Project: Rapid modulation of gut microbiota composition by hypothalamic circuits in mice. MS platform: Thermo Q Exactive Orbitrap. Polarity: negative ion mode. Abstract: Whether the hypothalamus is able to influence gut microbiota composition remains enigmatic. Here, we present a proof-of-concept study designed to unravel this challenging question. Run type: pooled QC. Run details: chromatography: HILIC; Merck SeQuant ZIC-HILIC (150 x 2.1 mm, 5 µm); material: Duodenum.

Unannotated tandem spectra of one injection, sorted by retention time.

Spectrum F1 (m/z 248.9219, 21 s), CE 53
- 55.974;31
- 61.988;34
- 91.989;56
- 91.994;66
- 99.927;100
- 163.059;29
- 208.771;33
- 224.934;35

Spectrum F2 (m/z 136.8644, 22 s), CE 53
- 54.027;22
- 65.998;29
- 99.927;49
- 132.053;27
- 134.847;26
- 136.864;100

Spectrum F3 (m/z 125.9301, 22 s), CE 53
- 50.472;60
- 62.051;55
- 77.111;54
- 81.439;60
- 91.992;100
- 112.482;70

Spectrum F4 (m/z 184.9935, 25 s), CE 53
- 53.857;21
- 63.005;26
- 68.996;100
- 73.832;24
- 91.992;86
- 171.725;31

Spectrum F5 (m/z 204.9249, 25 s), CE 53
- 57.913;14
- 61.988;100
- 88.087;17
- 195.060;18

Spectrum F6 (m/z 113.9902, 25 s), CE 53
- 68.996;74
- 69.999;100
- 70.961;50
- 93.137;54

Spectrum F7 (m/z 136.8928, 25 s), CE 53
- 65.999;41
- 91.990;87
- 136.893;100

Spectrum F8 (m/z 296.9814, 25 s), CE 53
- 61.923;23
- 68.996;100
- 72.945;25
- 79.095;27
- 84.100;29
- 103.132;28
- 119.052;32
- 254.904;31
- 278.271;35

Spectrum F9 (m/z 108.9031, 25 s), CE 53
- 50.742;92
- 52.919;75
- 53.315;73
- 56.481;86
- 85.873;100
- 101.620;100

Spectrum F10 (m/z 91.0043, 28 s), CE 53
- 56.350;88
- 67.911;86
- 85.664;100
- 89.088;89

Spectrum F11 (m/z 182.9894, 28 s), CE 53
- 68.996;100
- 112.987;26

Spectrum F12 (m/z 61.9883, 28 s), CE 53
- 61.988;100
